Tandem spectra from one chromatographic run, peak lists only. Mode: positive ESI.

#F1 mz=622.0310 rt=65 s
Peak m/z	int
296.8083	70
304.8462	67
356.7675	78
391.9412	166
402.8755	66
436.8405	127
477.9859	69
478.9856	95
490.9790	71
539.9993	275
540.9955	141
548.7724	103
558.0110	215
622.0255	1000

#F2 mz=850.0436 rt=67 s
Peak m/z	int
380.9682	115
459.9997	144
492.7210	163
534.8728	94
559.4155	105
561.0570	124
586.6672	134
612.0892	145
614.8921	78
621.6960	86
624.9651	81
716.9579	83
808.0003	1000
809.0062	485

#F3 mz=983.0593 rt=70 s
Peak m/z	int
225.0370	161
227.0706	167
233.0770	218
467.9509	135
558.8667	165
662.8419	133
712.8004	152
772.0380	216
809.7874	123
862.6120	140
903.4626	150
922.0015	1000
922.9962	302
923.0623	171

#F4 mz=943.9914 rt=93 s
Peak m/z	int
309.1700	78
584.1331	77
596.9788	49
642.8405	57
644.1306	64
659.1187	81
689.1127	42
712.9315	51
734.6669	38
769.9618	63
782.6892	42
784.9741	38
868.3142	51
943.9894	1000

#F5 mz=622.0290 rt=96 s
Peak m/z	int
259.0870	107
340.2671	67
366.8706	100
413.7087	100
418.8863	69
440.4245	84
456.4466	72
476.0027	96
477.9953	105
478.1562	71
516.0090	68
520.0091	90
540.0046	114
622.0253	1000

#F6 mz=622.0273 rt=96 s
Peak m/z	int
249.9826	65
359.8753	68
404.6759	56
416.8934	56
433.1615	56
435.0055	53
446.9477	79
477.9804	54
518.0246	64
540.0074	186
541.0419	78
558.0123	79
560.0214	68
622.0292	1000

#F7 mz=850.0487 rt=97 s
Peak m/z	int
310.1660	91
384.9764	192
497.0734	134
510.6671	96
552.8676	89
576.7339	109
590.9641	127
592.8649	126
605.7428	114
659.9299	88
682.7885	99
807.9971	1000
808.9958	235
810.6942	108

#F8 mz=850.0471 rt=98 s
Peak m/z	int
281.0527	83
352.8405	100
512.9977	95
518.8911	131
557.1372	98
574.9817	132
576.2243	111
627.8932	103
726.1420	103
775.1776	125
807.9979	1000
808.1064	123
809.0131	146
809.9982	147

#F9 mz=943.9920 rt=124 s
Peak m/z	int
249.0699	85
303.1229	92
386.0293	97
614.4680	95
644.6373	101
714.6091	101
734.8567	86
741.5082	105
751.9757	132
757.7961	107
773.8555	94
783.9877	98
790.7162	117
943.9897	1000

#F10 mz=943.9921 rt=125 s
Peak m/z	int
390.8604	103
467.9288	106
470.3913	137
586.7574	77
605.5474	81
608.4526	70
617.0259	81
641.6970	87
681.8799	118
718.6730	123
740.8297	94
742.8884	95
751.9814	75
943.9924	1000

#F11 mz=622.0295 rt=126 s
Peak m/z	int
245.9442	80
290.9187	84
331.9645	89
343.0406	73
415.9754	92
457.9931	86
467.0444	102
494.0072	77
495.3653	80
516.1060	84
540.0043	134
550.7742	84
558.0295	118
622.0291	1000

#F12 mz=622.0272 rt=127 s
Peak m/z	int
311.0129	115
322.0101	75
322.9517	79
393.9713	81
402.8668	110
423.9171	114
425.9784	77
452.0016	104
475.9832	82
540.0004	318
558.0234	112
559.0308	116
593.1269	112
622.0315	1000

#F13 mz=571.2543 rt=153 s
Peak m/z	int
208.0630	115
218.9117	94
257.1461	149
301.0713	1000
342.2116	122
349.1092	144
354.9679	95
365.1541	107
395.0161	115
417.1354	91
418.9872	102
439.0215	88
443.9039	102
457.3271	121

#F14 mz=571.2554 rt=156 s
Peak m/z	int
237.1019	50
258.9612	59
274.1018	47
277.1759	41
293.1715	434
294.1745	89
295.1568	40
301.0733	1000
302.0785	297
346.9541	67
390.8758	45
393.0307	46
401.1241	46
476.8748	38

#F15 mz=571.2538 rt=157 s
Peak m/z	int
260.9542	55
287.1186	55
293.1719	608
294.1736	77
295.7750	66
301.0722	1000
301.2084	64
302.0706	172
319.1216	55
326.9531	66
358.9146	78
418.4397	57
436.4521	80
440.4393	57

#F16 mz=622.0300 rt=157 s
Peak m/z	int
279.0837	129
279.0992	175
301.0863	131
302.0757	131
316.1553	146
389.4266	167
452.1296	131
453.0959	156
480.9703	182
494.0260	163
522.2556	196
538.8953	145
539.9988	490
622.0268	1000

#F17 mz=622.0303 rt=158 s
Peak m/z	int
309.1641	141
320.8757	213
348.1078	126
414.9838	123
416.9543	141
427.9077	149
483.0706	127
485.0151	119
495.8745	107
510.0662	186
540.0059	364
552.1685	120
558.0332	131
622.0292	1000

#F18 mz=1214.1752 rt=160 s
Peak m/z	int
291.1549	85
293.1726	1000
294.1793	136
295.1885	109
358.1321	31
606.1930	39
712.9327	30
851.0328	50
931.1720	30
943.9798	98
954.9036	57
1124.8895	62

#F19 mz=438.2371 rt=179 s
Peak m/z	int
205.0169	176
231.1318	189
264.8357	150
269.1695	172
271.1443	194
271.9659	148
295.1805	302
303.0378	165
315.8493	203
331.2063	163
352.0868	207
377.0663	141
413.1960	152
438.2413	1000

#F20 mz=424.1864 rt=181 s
Peak m/z	int
208.0980	187
218.0450	177
220.0923	163
244.9550	171
263.0347	204
266.0833	173
274.8416	232
290.0914	232
308.7581	169
329.1166	160
329.6580	286
354.0374	158
360.1689	179
424.1866	1000

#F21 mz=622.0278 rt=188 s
Peak m/z	int
256.1442	107
283.1275	122
291.0140	155
322.0620	92
337.0987	86
377.1476	108
407.0266	110
430.0635	105
446.2075	158
455.0349	150
469.0267	94
476.0018	86
493.1533	112
622.0297	1000

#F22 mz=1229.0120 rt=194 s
Peak m/z	int
289.1461	143
351.1141	134
408.1827	166
568.2092	166
788.6660	145
817.4966	141
832.0182	134
875.0248	140
910.9399	155
944.9919	151
948.5683	130
965.8895	149
1197.0887	164
1229.0099	1000

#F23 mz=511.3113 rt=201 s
Peak m/z	int
192.0962	117
213.1223	1000
272.2086	235
308.1947	111
324.9871	116
330.9660	144
332.1325	137
357.1469	155
384.1142	113
389.9625	128
405.0172	125
407.1266	153
409.6804	144
430.1919	131

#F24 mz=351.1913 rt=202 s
Peak m/z	int
172.0802	198
212.0727	124
213.0747	189
235.0233	173
240.0615	726
241.0822	152
244.0123	162
251.0830	126
251.1076	147
277.1012	181
292.1600	118
293.0142	173
321.1156	259
349.1176	1000

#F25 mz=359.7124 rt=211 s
Peak m/z	int
178.9601	561
187.1048	508
202.1039	788
216.1244	1000
230.1517	636
267.1064	485
279.0591	848
280.0492	485
291.1157	652
303.1106	743
315.1498	841
315.1737	553
337.1655	667
341.0988	500

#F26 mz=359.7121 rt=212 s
Peak m/z	int
202.1073	520
216.1235	1000
217.1258	202
241.0273	224
245.1471	243
259.1154	178
267.0323	216
315.1635	310
320.9792	297
336.2198	224
337.6680	326
339.2142	189
340.9606	210
357.2201	191

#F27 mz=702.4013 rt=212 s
Peak m/z	int
288.9445	183
317.0976	175
370.9768	181
386.9648	332
402.8941	194
441.8071	233
488.1775	181
517.0264	211
527.9797	211
627.1134	181
667.2388	172
683.1265	209
683.8657	231
702.3918	1000

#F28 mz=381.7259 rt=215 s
Peak m/z	int
184.1500	733
196.0539	881
196.0894	812
257.0318	723
261.1263	822
287.1085	911
294.0794	911
316.0145	1000
319.1439	782
323.0101	980
336.1844	822
344.0580	911
372.2370	733
376.2477	871

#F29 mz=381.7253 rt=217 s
Peak m/z	int
175.1104	283
183.1489	1000
198.1054	207
199.1099	362
234.1523	268
247.2500	319
278.0598	522
278.1450	384
301.0959	217
315.0587	214
317.1724	239
328.0785	297
359.1837	322
379.1453	272

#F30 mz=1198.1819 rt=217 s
Peak m/z	int
201.0730	115
277.1806	1000
278.1795	343
702.9205	136
868.3854	96
873.5128	97
911.9311	81
912.2567	99
942.3370	120
944.0000	173
944.9948	81
1033.3212	111
1172.2981	84
1184.5339	84

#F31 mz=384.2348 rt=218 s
Peak m/z	int
178.1198	88
183.1473	325
184.1497	149
203.1035	96
203.1512	83
205.1319	1000
238.9772	76
241.0906	79
257.1295	88
325.7123	69
326.2135	72
348.0869	80
348.9827	84
349.2173	71

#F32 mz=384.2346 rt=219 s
Peak m/z	int
178.1202	127
183.1527	500
184.1623	100
200.1245	59
205.1306	1000
205.1780	65
212.1762	76
223.1362	119
274.9254	62
276.1120	67
280.1977	70
350.9935	60
371.2191	69
376.2275	65

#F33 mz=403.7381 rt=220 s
Peak m/z	int
223.0951	776
246.0865	912
261.0526	808
273.2736	752
274.8837	656
277.0937	688
278.9435	648
285.0331	1000
289.2682	840
291.0982	568
293.1729	680
315.1582	688
331.9509	608
348.9505	688

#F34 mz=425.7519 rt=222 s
Peak m/z	int
202.1260	466
218.1009	615
240.1104	1000
262.1226	431
263.9000	523
277.0964	466
284.9109	454
298.0856	494
305.0760	431
331.0076	603
366.1321	529
368.9757	466
372.9714	471
403.2260	506

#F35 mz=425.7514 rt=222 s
Peak m/z	int
214.9400	462
218.0978	886
249.1115	481
267.9993	608
276.0822	431
282.8028	481
295.1073	589
301.0201	551
363.1060	513
365.1516	487
391.1939	443
403.2057	1000
405.1884	779
409.1762	1000

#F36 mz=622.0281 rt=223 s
Peak m/z	int
280.9723	138
288.1346	140
326.9410	174
341.2098	138
358.0865	120
377.0809	165
382.0936	140
436.2046	145
473.9268	127
493.1884	188
511.8830	175
540.0065	199
548.9860	181
622.0272	1000

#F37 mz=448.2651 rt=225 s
Peak m/z	int
216.1387	618
237.1557	1000
268.1072	716
269.1389	732
284.1325	732
293.0193	960
298.9207	870
324.0807	781
378.0567	894
380.9245	740
409.0557	756
423.1598	894
425.7204	683
435.2088	667

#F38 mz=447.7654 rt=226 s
Peak m/z	int
201.0921	746
215.1127	856
287.1194	703
293.1440	805
297.9064	627
331.1353	703
369.2982	695
386.1246	686
395.0828	627
405.9572	644
416.7096	788
425.2211	940
425.7422	1000
432.9409	780

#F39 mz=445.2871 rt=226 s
Peak m/z	int
189.0451	782
209.1277	646
267.1409	609
275.1619	646
293.1853	673
328.9590	618
344.0884	918
349.1904	1000
355.2930	646
361.2145	809
403.1997	718
425.2225	900
425.7103	873
438.2415	782

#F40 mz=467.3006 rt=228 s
Peak m/z	int
209.1259	788
228.1260	849
258.0946	798
283.1710	737
338.7207	1000
347.7326	838
349.0366	778
357.0339	970
377.0945	737
377.2197	818
378.0856	879
409.1425	889
413.9995	788
428.2582	869

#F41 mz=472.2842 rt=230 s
Peak m/z	int
210.0262	842
246.9561	711
262.9334	895
267.0228	912
287.0141	1000
309.1885	693
320.8952	956
321.2109	711
358.9147	675
359.0434	702
425.2153	859
431.2424	991
434.9669	807
469.7467	833

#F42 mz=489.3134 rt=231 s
Peak m/z	int
177.1138	512
214.1272	458
215.1376	699
218.0840	440
243.1156	1000
302.1649	554
305.1656	482
309.0276	639
313.0049	765
336.8342	584
345.0673	518
359.1864	554
372.8269	476
472.0145	476

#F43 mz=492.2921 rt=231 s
Peak m/z	int
177.1234	896
210.0641	736
227.0671	672
237.0678	736
274.8567	656
280.8703	624
314.8737	752
325.9044	728
336.8262	881
346.1051	608
385.0143	1000
391.1791	865
426.0276	600
440.1827	801

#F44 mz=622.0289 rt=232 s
Peak m/z	int
228.9090	120
245.9382	174
283.1809	110
346.0432	120
348.1946	132
349.9500	155
357.2210	129
388.8657	189
408.2172	122
528.2106	148
531.7783	125
582.8168	172
606.8839	142
622.0298	1000

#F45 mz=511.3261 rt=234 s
Peak m/z	int
198.9002	627
221.1387	595
270.9941	580
287.1434	1000
296.9894	627
297.1053	611
309.1891	683
360.9678	619
363.1694	635
375.1934	627
382.1496	873
386.9703	643
491.2624	817
511.3291	580

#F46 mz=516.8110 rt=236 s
Peak m/z	int
239.1392	744
291.0846	550
306.0539	543
307.1729	550
308.2429	550
328.9861	620
330.9603	1000
365.0431	535
369.9591	752
372.9904	550
427.8932	589
432.4669	806
454.8700	620
513.8068	806

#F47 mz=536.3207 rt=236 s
Peak m/z	int
246.9992	744
297.1470	636
297.9908	682
312.1625	814
353.1010	985
357.1161	744
397.2393	1000
407.0074	775
435.0967	752
435.2238	659
444.8786	752
448.9147	752
452.1106	775
503.1872	837

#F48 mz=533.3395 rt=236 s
Peak m/z	int
179.1312	809
195.1208	618
219.1242	603
231.0164	728
285.1432	779
322.9319	735
363.1786	662
376.2125	787
397.1812	713
419.0751	1000
437.2369	779
448.9657	632
518.1797	728
530.3234	588

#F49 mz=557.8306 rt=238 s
Peak m/z	int
187.0962	674
222.1442	638
283.1712	631
290.1558	652
307.1687	716
340.0432	716
376.0830	724
390.8878	844
392.8947	872
410.9113	965
437.0332	808
446.9042	709
477.1741	716
480.2310	1000

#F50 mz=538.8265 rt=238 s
Peak m/z	int
188.1077	658
223.0188	718
251.9121	863
267.9965	752
316.1631	820
344.8351	667
345.0224	735
351.1438	820
383.0540	752
466.9449	658
482.0365	795
485.9716	692
507.4894	786
535.7861	1000

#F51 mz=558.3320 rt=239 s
Peak m/z	int
166.0898	646
191.0515	798
199.1385	979
203.1338	597
234.1355	611
243.1255	1000
283.1776	923
300.9505	701
313.0622	708
388.8931	820
390.8918	604
410.1205	632
495.0969	611
510.2343	674

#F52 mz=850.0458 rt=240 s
Peak m/z	int
213.1328	151
446.9561	120
461.1533	115
590.1024	123
603.7220	151
609.8023	115
645.9838	140
647.5022	115
659.8585	154
680.0563	123
685.2499	115
788.2667	126
808.0093	1000
809.0024	118

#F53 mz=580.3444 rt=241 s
Peak m/z	int
177.1197	601
186.9435	702
188.1030	1000
201.0076	722
217.1423	766
221.1343	722
286.0186	595
327.2104	633
331.1805	582
390.6555	595
419.2301	968
458.9001	677
482.2845	589
505.7149	715

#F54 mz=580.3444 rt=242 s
Peak m/z	int
218.1004	964
300.9095	827
309.1858	891
315.1564	754
334.8668	836
337.2072	836
353.2203	1000
443.8792	846
481.2632	909
490.1041	827
547.7167	782
552.3318	809
557.1309	891
558.5793	846

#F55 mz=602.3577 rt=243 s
Peak m/z	int
208.1095	772
240.0761	822
284.1775	899
329.2001	882
349.1757	772
351.2469	907
372.8841	746
422.2219	890
436.3996	856
447.1765	721
473.9891	806
553.3682	907
559.2410	1000
564.9744	797

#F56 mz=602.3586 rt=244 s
Peak m/z	int
178.1190	748
192.9576	748
232.1310	1000
335.0280	718
342.7497	622
353.2045	607
367.9232	674
393.0027	866
410.0592	607
418.8849	607
510.3132	614
512.9551	667
521.2182	741
551.3038	682

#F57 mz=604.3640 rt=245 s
Peak m/z	int
188.1047	709
301.0533	575
331.1741	672
347.1713	724
381.2717	716
416.9043	731
477.5640	724
511.1731	679
528.6703	627
536.3391	590
545.2386	575
566.9989	619
573.2765	619
601.3203	1000

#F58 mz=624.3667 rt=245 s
Peak m/z	int
177.1118	323
221.1350	503
239.1551	216
245.0719	230
301.2104	235
342.9260	285
349.1714	214
468.4385	221
474.9011	216
481.2603	347
538.9102	223
583.3264	209
601.9092	200
622.0386	1000

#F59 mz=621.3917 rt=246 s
Peak m/z	int
265.1580	506
309.1868	563
331.1782	494
349.1646	558
354.8900	454
405.9287	1000
428.8549	540
437.2194	632
467.7537	500
494.0838	569
503.2131	477
508.9048	466
544.2551	483
569.3224	828

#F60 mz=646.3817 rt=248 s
Peak m/z	int
175.0946	444
199.1317	546
221.1507	403
245.1323	454
387.8566	449
397.2396	459
436.2454	424
496.5000	485
505.2910	541
508.3908	485
578.2398	408
578.6428	536
612.8505	581
640.3552	1000

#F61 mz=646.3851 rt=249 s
Peak m/z	int
177.1135	515
221.1393	1000
233.9278	509
236.0141	817
347.2175	479
379.8697	574
432.8846	556
498.0483	674
503.0754	568
514.9214	485
528.8812	609
532.9559	503
574.1426	663
604.9408	538

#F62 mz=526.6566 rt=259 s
Peak m/z	int
168.1085	593
177.1102	420
273.1197	385
297.1500	468
306.1531	403
394.2132	627
419.2258	459
425.2190	398
426.2183	368
435.2298	606
437.2392	1000
471.2381	485
518.2774	376
523.2827	385

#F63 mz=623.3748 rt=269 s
Peak m/z	int
198.1557	837
277.2070	797
284.1830	764
293.2171	894
294.2165	1000
384.1636	732
395.0860	935
398.9926	764
413.6886	829
455.1499	748
478.0305	797
480.9914	829
540.0059	821
554.0775	797

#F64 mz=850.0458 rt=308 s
Peak m/z	int
190.1235	163
368.8932	206
414.8304	168
422.2083	129
519.6766	172
536.8735	120
604.4907	223
630.8559	113
633.2913	130
635.9716	122
671.9943	190
711.5334	165
808.0060	1000
809.0187	290

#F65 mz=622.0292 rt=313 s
Peak m/z	int
300.1787	176
311.0193	148
334.8384	179
379.9159	223
433.0473	143
434.8985	161
436.0157	154
456.9762	146
477.9832	230
500.5075	194
546.0275	148
554.0676	176
583.0127	152
622.0283	1000

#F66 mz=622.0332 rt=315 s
Peak m/z	int
311.9520	107
329.9323	125
344.1733	138
345.0638	107
352.9571	150
358.1086	144
406.7150	110
415.9701	140
431.9909	118
462.1305	153
475.9919	122
487.9635	127
540.0020	152
622.0241	1000

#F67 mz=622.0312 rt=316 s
Peak m/z	int
187.0406	138
207.9811	161
238.0853	131
282.9224	126
357.9175	120
370.8383	131
390.8436	178
393.9674	204
467.1271	164
507.7739	126
529.0344	136
540.0261	190
579.1131	183
622.0248	1000

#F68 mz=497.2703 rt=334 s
Peak m/z	int
186.0951	176
192.0659	160
217.0386	136
220.9169	160
221.9928	262
237.0136	154
240.1038	266
284.1829	150
328.7974	150
352.8617	148
364.8896	144
495.2574	294
495.2976	168
497.2708	1000

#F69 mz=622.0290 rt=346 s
Peak m/z	int
223.0850	119
232.1010	125
241.1640	144
340.0611	106
357.1685	103
370.0036	139
383.1471	116
464.2393	110
502.9287	114
540.0021	103
544.3328	102
561.3076	102
608.2353	102
622.0297	1000

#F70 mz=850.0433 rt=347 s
Peak m/z	int
265.9607	131
320.8322	126
338.8960	134
388.9991	141
402.1774	124
423.9408	131
572.8099	119
614.3351	176
645.0250	150
674.1191	115
705.5387	150
793.3525	126
807.9987	1000
809.0254	120

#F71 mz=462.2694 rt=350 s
Peak m/z	int
173.0837	203
173.1149	104
211.1272	78
217.1106	1000
221.0769	76
255.1586	409
256.1661	219
273.1674	183
300.0291	266
317.0446	88
345.1504	274
401.2120	77
445.2425	898
446.2472	90

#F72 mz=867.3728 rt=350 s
Peak m/z	int
291.9739	41
321.0344	55
389.8616	48
437.1892	121
438.1948	111
453.1635	1000
454.1713	248
455.1680	106
516.8086	51
669.0771	43
682.6707	41
753.0229	49
784.4969	44
809.9929	48

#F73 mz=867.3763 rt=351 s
Peak m/z	int
336.1040	85
436.4161	110
453.1662	1000
454.1666	241
455.1602	111
458.9692	102
467.1617	116
482.3934	106
507.1489	125
607.0392	90
612.8799	115
691.8472	123
703.1599	100
748.9597	117

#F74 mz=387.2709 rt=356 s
Peak m/z	int
192.8440	69
214.9624	90
221.9864	109
224.9408	99
248.9069	105
250.2608	66
272.9357	68
292.9564	122
304.1672	73
326.0633	87
331.2198	56
347.1496	97
349.1211	70
387.2706	1000

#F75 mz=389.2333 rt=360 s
Peak m/z	int
191.1429	1000
192.1476	89
206.0924	79
250.9102	70
260.0673	85
268.0504	96
272.9782	85
285.1054	116
290.0259	98
310.9142	72
387.1872	118
387.2422	93
387.2729	134
387.3110	99

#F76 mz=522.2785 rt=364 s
Peak m/z	int
184.0744	127
207.1770	171
238.0149	124
276.9265	109
312.9408	136
312.9713	106
334.2135	122
337.2728	1000
338.2733	202
357.9458	125
377.4667	116
385.9473	104
395.4852	113
510.2242	99

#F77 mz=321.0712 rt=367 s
Peak m/z	int
186.0561	197
203.0820	136
215.0676	247
229.0794	941
230.0833	273
244.1788	118
264.2583	116
282.1479	162
287.0860	153
288.0895	1000
289.0896	215
290.0812	162
301.0494	151
311.1985	113

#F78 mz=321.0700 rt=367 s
Peak m/z	int
179.1418	103
186.0393	108
186.0632	110
200.0508	152
202.0676	83
204.9288	178
208.9812	88
213.0397	96
215.0669	234
218.0624	96
220.0219	129
229.0788	969
255.2035	110
288.0909	1000

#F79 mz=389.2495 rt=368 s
Peak m/z	int
216.1262	70
219.1456	69
259.0582	65
274.9272	93
293.1070	62
304.1426	87
312.0787	81
334.1367	80
336.1792	48
341.2398	72
355.3036	82
370.1946	56
373.2253	140
389.2498	1000

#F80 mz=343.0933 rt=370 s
Peak m/z	int
215.1035	78
217.0584	89
233.0224	114
240.0755	148
243.0583	116
244.0006	113
261.0151	1000
261.0721	81
262.0207	427
263.0116	127
268.1316	80
279.1894	100
281.1827	105
289.1038	87

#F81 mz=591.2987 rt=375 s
Peak m/z	int
245.1294	88
249.1283	101
307.0374	104
333.1458	173
351.1458	518
369.1561	158
377.2241	96
413.1735	101
555.2725	450
556.2850	167
556.3868	89
573.2924	335
574.2937	228
591.2955	1000

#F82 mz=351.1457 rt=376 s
Peak m/z	int
199.9775	132
212.1573	110
236.9614	82
297.1175	64
315.1212	60
317.1824	84
335.1299	99
349.2755	70
351.1458	1000

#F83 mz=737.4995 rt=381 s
Peak m/z	int
245.1325	102
279.1058	99
279.7318	96
280.0118	163
311.1664	79
370.9943	94
428.2406	89
459.2574	94
464.9728	100
506.7300	146
554.7537	85
599.5132	99
606.0095	81
737.5073	1000

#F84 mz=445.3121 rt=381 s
Peak m/z	int
171.0274	179
193.0657	115
203.0122	132
211.1318	121
213.0878	108
225.0556	129
268.1129	127
282.2762	132
300.2012	138
339.1704	103
359.2207	123
380.9919	217
386.1953	120
445.3108	1000

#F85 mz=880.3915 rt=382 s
Peak m/z	int
357.2262	176
467.8471	150
516.7992	157
542.3124	172
627.0437	180
659.2997	148
671.0309	161
700.3420	157
732.2094	159
761.3596	154
806.3691	223
820.3793	275
825.3469	236
880.3915	1000

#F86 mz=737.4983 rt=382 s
Peak m/z	int
262.0634	91
266.8969	110
284.2338	92
337.2123	111
358.9955	92
375.0009	92
438.0990	96
515.1460	99
582.9472	131
631.0980	89
674.3106	88
679.0247	106
684.2184	87
737.5022	1000

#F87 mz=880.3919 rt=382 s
Peak m/z	int
201.1176	197
308.1623	189
341.9213	262
359.1895	174
423.1745	195
492.9997	152
545.2184	160
588.9969	156
719.5008	215
756.4151	160
760.3529	195
761.3424	207
820.3911	227
880.4008	1000

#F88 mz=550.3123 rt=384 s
Peak m/z	int
263.2385	86
267.9943	109
283.9633	92
337.2152	91
337.2764	1000
338.2882	120
369.8601	99
375.8024	101
377.0217	125
417.0515	92
435.7554	81
474.2385	84
521.3331	101
547.7889	106

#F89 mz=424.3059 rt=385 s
Peak m/z	int
221.0072	91
228.9521	83
229.0131	107
265.2605	122
287.1091	50
306.2790	89
311.3201	99
320.1648	77
337.2025	72
362.8901	77
369.1335	145
369.2428	125
407.1686	74
424.3036	1000

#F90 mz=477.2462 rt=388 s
Peak m/z	int
174.1514	152
175.9997	201
275.1789	127
278.8821	171
313.2864	215
336.8185	113
337.8788	135
353.2560	118
363.0258	142
380.9570	112
397.1848	381
433.2221	157
443.0929	127
477.2466	1000

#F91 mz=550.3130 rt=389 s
Peak m/z	int
218.1970	68
249.1867	94
258.1133	61
263.2363	77
281.0621	79
337.2711	1000
338.2745	267
371.0520	121
378.2966	193
378.3283	59
383.1740	85
384.0986	66
485.1431	58
517.2804	68

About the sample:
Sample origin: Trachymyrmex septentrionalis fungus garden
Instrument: maXis
Extract: dichloromethane/methanol
Material: fungus garden
Method: C18 reversed phase, ESI, maXis Q-TOF
Study: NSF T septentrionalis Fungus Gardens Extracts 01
